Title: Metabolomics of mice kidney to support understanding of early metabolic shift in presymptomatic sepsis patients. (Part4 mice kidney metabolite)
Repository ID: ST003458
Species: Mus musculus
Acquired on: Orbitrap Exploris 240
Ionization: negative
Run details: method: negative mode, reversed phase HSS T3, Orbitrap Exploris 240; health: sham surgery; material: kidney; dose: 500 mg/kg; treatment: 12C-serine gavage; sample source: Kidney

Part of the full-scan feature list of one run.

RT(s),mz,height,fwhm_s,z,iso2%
419,527.270,3.5e5,3,1,-
419,236.093,3.7e5,3,-,-
420,172.098,7.2e6,3,1,-
420,342.240,1.3e6,3,1,-
420,171.066,6.6e5,3,1,-
421,173.082,1.0e6,3,1,-
422,204.067,7.4e5,3,-,-
423,374.212,6.6e5,3,1,-
423,557.330,5.6e5,3,1,-
423,217.108,3.9e5,4,1,-
425,287.056,2.3e6,3,1,-
426,561.254,5.3e5,3,1,-
426,493.267,4.3e5,3,1,-
426,483.238,4.0e5,3,1,26
427,261.134,5.5e5,3,1,-
430,372.214,4.1e5,3,1,-
430,356.255,3.7e5,7,1,-
430,498.330,3.5e5,3,1,-
431,216.124,7.0e5,3,1,-
431,376.224,6.0e5,3,1,6
431,371.113,5.0e5,3,1,-
431,239.093,5.1e5,3,1,-
434,298.943,4.7e6,3,1,4
434,255.066,2.3e6,3,1,-
434,211.098,3.7e5,4,1,-
434,138.020,9.2e5,3,1,-
435,484.153,4.8e5,3,1,-
436,309.963,3.6e5,3,1,8
437,187.098,7.1e6,3,1,-
437,223.028,7.7e5,3,-,-
438,186.114,8.5e5,3,1,-
439,171.103,9.5e5,3,1,-
439,503.252,3.9e5,3,1,-
442,271.061,2.7e6,3,1,2
443,253.051,1.1e6,3,1,-
443,412.207,1.0e6,3,1,2
443,344.219,1.0e6,3,1,-
443,361.209,7.0e5,3,1,-
443,298.214,6.5e5,3,1,-
443,334.190,4.8e5,3,1,33
443,253.192,4.2e5,3,1,-
444,223.028,6.2e5,3,-,-
444,625.430,4.3e5,3,1,-
445,309.101,4.7e5,3,-,-
447,201.113,7.9e5,5,1,-
453,404.186,1.1e6,3,1,-
453,269.046,4.7e5,3,1,-
453,228.160,4.2e5,3,1,-
456,309.101,5.1e5,3,1,-
461,215.129,6.2e5,3,-,-
461,299.198,4.6e5,3,1,-
463,242.176,3.0e6,3,1,-
464,297.047,1.2e6,3,-,-
464,413.975,7.9e5,3,1,15
465,68.996,1.7e6,75,-,-
470,383.982,4.7e6,3,1,10
470,373.953,1.9e6,3,1,42
470,396.960,4.3e5,3,-,-
471,100.934,3.6e6,70,-,-
475,488.238,4.7e5,3,1,-
475,326.903,3.6e5,88,-,-
477,394.889,4.1e5,83,-,-
478,293.176,7.5e5,3,1,-
480,207.139,7.9e5,3,1,-
497,458.001,2.8e6,3,1,16
497,447.972,1.1e6,3,1,39
500,167.928,6.4e5,58,-,-
501,206.973,7.8e5,58,1,-
502,137.899,6.7e5,57,-,-
503,145.931,2.3e6,55,-,-
503,235.926,2.2e6,64,-,-
503,225.897,1.9e6,58,-,-
503,213.915,3.8e5,57,-,-
505,177.957,7.5e5,64,-,-
507,472.834,3.6e5,77,-,-
509,239.067,3.9e5,3,1,-
510,265.148,3.7e6,3,1,4
510,148.879,4.1e5,53,-,-
511,101.941,3.9e5,64,-,-
511,142.914,3.8e5,53,-,-
511,119.908,3.4e5,47,-,-
512,135.902,2.2e6,58,-,-
512,125.873,1.3e6,57,-,-
512,217.866,8.4e5,56,-,-
512,227.894,6.3e5,58,-,-
512,234.924,4.3e5,57,-,-
513,215.868,1.3e6,56,-,-
513,297.153,2.0e6,8,1,5
515,68.996,1.3e6,5,-,-
515,201.889,4.0e5,56,-,-
516,127.870,8.5e5,57,-,-
517,180.900,3.5e5,71,-,-
518,224.896,4.7e5,56,-,-
520,145.931,2.2e6,4,-,-
524,180.973,3.5e5,70,-,-
524,145.931,2.3e6,7,-,-
524,221.947,1.6e6,64,-,-
524,211.918,1.1e6,58,-,-
528,525.299,4.0e6,3,1,7
528,447.282,3.4e6,3,1,34
528,474.301,3.1e6,3,1,-
528,479.293,2.7e6,5,1,5
528,311.169,2.1e6,5,1,-
528,202.079,1.7e6,4,1,-
528,511.230,1.4e6,4,1,7
528,876.529,1.1e6,3,1,21
528,540.234,9.5e5,5,1,9
528,470.288,8.6e5,3,1,-
528,543.257,6.8e5,3,1,-
528,536.170,6.2e5,5,1,61
528,913.511,5.9e5,3,1,28
528,625.223,4.7e5,5,1,35
528,541.264,3.9e5,5,1,-
528,410.299,3.8e5,3,-,-
528,579.218,3.6e5,5,1,-
529,411.305,4.4e7,4,1,4
529,457.311,3.7e7,3,1,5
529,823.618,1.1e7,3,1,18
529,845.600,2.9e6,3,1,21
529,130.944,9.8e5,5,-,-
529,859.595,7.8e5,3,1,-
529,912.506,6.3e5,3,-,-
529,552.234,6.2e5,3,1,22
529,923.544,5.7e5,3,1,36
529,91.514,4.4e5,3,-,-
529,559.236,4.3e5,4,1,33
529,456.304,3.8e5,3,-,-
530,68.996,2.4e6,36,-,-
530,721.487,1.3e6,3,1,109
530,547.281,7.4e5,5,1,8
530,102.949,3.6e5,92,-,-
530,657.161,3.5e5,5,1,30
530,309.174,6.7e6,3,1,2
530,556.228,2.0e6,6,1,-
530,546.199,9.4e5,7,1,-
536,311.169,4.0e6,7,1,4
536,532.020,1.7e6,3,1,26
536,521.991,8.1e5,3,1,54
536,119.908,3.6e5,14,-,-
537,125.873,1.3e6,9,-,-
543,353.200,1.9e6,4,1,3
545,436.132,7.6e5,5,1,31
545,446.161,6.6e5,5,1,-
545,472.109,5.5e5,4,1,59
545,393.249,4.2e5,5,1,-
550,421.227,4.0e6,4,1,3
550,397.226,1.1e6,4,1,-
555,441.253,6.7e5,4,1,-
556,398.072,4.5e5,4,1,65
561,485.279,4.2e5,4,1,-
564,293.179,1.4e6,4,1,-
564,68.996,1.5e6,34,-,-
565,325.184,4.7e6,7,1,4
567,482.166,3.7e5,9,1,66
578,125.873,1.3e6,48,-,-
595,337.206,4.3e5,4,1,-
598,612.331,4.0e5,5,1,-
599,606.039,4.8e5,4,1,35
600,339.200,1.7e6,7,1,4
602,564.331,3.8e5,4,1,-
603,68.996,1.4e6,26,-,-
603,328.098,6.0e5,4,1,-
609,125.873,1.5e6,52,-,-
636,119.908,3.9e5,126,-,-
636,101.934,4.1e5,182,-,-
638,68.996,1.3e6,19,-,-
645,125.873,1.4e6,7,-,-
646,144.923,1.3e6,138,-,-
646,115.921,3.5e5,237,-,-
653,68.996,1.3e6,20,-,-
655,125.873,1.5e6,18,-,-
668,125.873,1.5e6,11,-,-
679,125.873,1.5e6,6,-,-
686,101.934,5.3e5,151,-,-
697,145.931,3.1e6,266,-,-
697,135.902,2.7e6,227,-,-
707,144.923,1.5e6,66,-,-
707,119.908,4.1e5,41,-,-
717,119.908,4.2e5,55,-,-
757,144.923,1.5e6,111,-,-
757,200.859,3.6e5,3,-,-
781,454.135,5.8e5,6,1,68
781,464.164,4.9e5,6,1,32
782,68.996,1.5e6,166,-,-
796,119.908,4.0e5,29,-,-
801,125.873,1.5e6,161,-,-
802,145.931,2.9e6,15,-,-
840,68.996,1.2e6,13,-,-
853,125.873,1.6e6,30,-,-
867,412.192,1.4e6,11,1,6
867,101.934,6.5e5,39,1,-
867,425.170,4.1e5,11,1,-
